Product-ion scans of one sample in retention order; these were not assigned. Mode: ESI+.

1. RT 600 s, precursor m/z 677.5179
128.031 2
348.259 3
435.290 16
436.291 4
572.477 3
590.484 12
591.488 5
659.506 3
675.511 4
677.517 100

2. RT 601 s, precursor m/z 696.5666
158.083 14
201.166 20
215.184 17
229.199 9
321.259 15
339.274 44
340.275 10
414.307 100
415.309 39
669.483 15

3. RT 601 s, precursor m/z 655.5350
106.052 37
145.063 72
251.241 58
280.268 62
308.263 100
309.263 64
337.257 42
355.268 98
357.283 27
413.310 32

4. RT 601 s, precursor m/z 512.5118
95.087 14
240.272 8
242.251 53
252.272 53
270.283 94
271.285 14
288.296 13
494.498 100
495.503 31
512.516 13

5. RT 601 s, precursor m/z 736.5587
436.286 11
675.505 9
697.487 73
698.489 27
699.498 11
701.523 8
718.552 21
719.549 11
734.545 39
736.558 100

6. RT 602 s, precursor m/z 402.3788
95.087 9
109.103 9
111.118 9
121.101 7
123.117 8
147.119 9
161.135 11
369.357 14
370.362 9
402.379 100

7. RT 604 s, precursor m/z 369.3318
187.126 58
188.129 9
199.122 6
200.131 6
213.143 5
354.310 13
369.332 100

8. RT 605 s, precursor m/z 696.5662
158.084 17
201.168 18
321.262 13
323.278 21
339.271 34
341.287 26
414.305 100
415.311 32
416.320 59
417.326 22

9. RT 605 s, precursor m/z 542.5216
240.273 15
252.272 75
253.276 13
270.283 77
271.287 19
272.263 19
506.502 16
524.511 100
525.514 43
539.353 10

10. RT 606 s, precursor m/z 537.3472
95.086 2
184.892 2
240.275 2
252.274 3
264.275 2
270.286 2
282.285 13
299.308 4
524.513 3
537.348 100

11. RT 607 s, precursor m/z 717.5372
269.253 1
416.324 1
578.521 1
659.469 1
714.461 6
714.558 1
715.458 3
717.537 100

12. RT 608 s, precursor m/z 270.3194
176.146 5
186.223 31
270.318 100

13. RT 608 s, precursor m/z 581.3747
135.118 2
155.067 1
243.122 1
283.281 2
284.817 1
578.499 2
579.516 2
581.374 100

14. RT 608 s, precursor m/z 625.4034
393.977 3
455.994 2
476.000 2
477.996 5
540.014 12
541.023 2
558.020 4
622.038 100
623.040 21
625.402 28

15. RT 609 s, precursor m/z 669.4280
158.084 4
201.169 4
215.182 4
269.249 4
339.276 6
414.304 10
415.307 3
666.627 3
667.496 4
669.428 100

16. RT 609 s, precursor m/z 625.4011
393.974 3
455.991 3
475.999 3
477.993 6
540.013 13
541.016 2
558.022 3
622.037 100
623.042 24
625.401 33

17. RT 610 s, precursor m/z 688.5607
158.083 8
175.151 8
201.166 7
215.182 12
229.163 8
321.263 18
339.273 39
340.275 13
414.306 100
415.310 37

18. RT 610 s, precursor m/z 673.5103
149.136 1
201.168 1
339.282 1
414.305 2
415.306 1
669.437 1
670.432 10
671.434 2
673.510 100

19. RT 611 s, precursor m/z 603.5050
321.244 64
322.250 15
323.260 32
324.267 4
546.500 2
601.435 1
601.535 10
603.504 100

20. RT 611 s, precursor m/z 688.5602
158.083 9
201.167 9
215.182 11
229.162 8
304.196 7
321.263 12
339.273 35
340.276 10
414.306 100
415.310 34

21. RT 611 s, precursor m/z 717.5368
321.261 5
323.276 6
339.275 8
341.291 6
414.305 40
415.309 14
416.322 20
714.460 20
715.465 8
717.538 100

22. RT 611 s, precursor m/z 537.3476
199.104 2
264.272 3
281.299 2
282.284 10
283.288 3
299.308 2
355.080 1
497.293 1
535.478 2
537.346 100

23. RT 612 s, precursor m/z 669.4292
215.183 2
269.255 4
339.270 2
414.307 3
666.631 5
667.500 100
669.428 94

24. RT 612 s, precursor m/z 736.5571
80.947 2
454.297 4
455.303 2
476.285 2
577.436 3
661.524 3
718.538 2
733.530 17
734.537 6
736.558 100

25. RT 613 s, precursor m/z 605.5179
269.259 17
321.243 69
323.258 40
324.264 11
325.218 10
546.497 21
602.549 14
603.444 47
603.505 85
605.521 100

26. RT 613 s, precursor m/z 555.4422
121.103 3
237.222 6
252.271 7
264.274 12
537.423 3
538.520 6
552.644 3
553.385 3
555.445 100

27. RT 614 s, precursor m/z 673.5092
414.310 1
417.241 1
606.501 1
629.374 3
630.374 2
669.425 2
670.429 19
671.435 7
671.529 1
673.510 100

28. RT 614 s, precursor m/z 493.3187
187.040 5
493.320 100

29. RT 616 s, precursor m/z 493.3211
187.039 6
452.362 2
491.341 3
493.320 100

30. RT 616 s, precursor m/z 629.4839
165.091 2
223.066 1
355.078 4
356.072 1
357.289 2
585.548 3
626.405 33
627.416 8
627.527 2
629.481 100

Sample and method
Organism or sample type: Homo sapiens
Instrument: maXis
Preparation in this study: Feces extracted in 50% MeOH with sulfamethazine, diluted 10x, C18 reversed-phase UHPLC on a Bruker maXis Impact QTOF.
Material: feces
Method: C18 RP-UHPLC, Bruker maXis Impact
Clinical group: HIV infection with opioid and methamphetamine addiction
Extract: 50% methanol
Treatment: no buffer
Dataset: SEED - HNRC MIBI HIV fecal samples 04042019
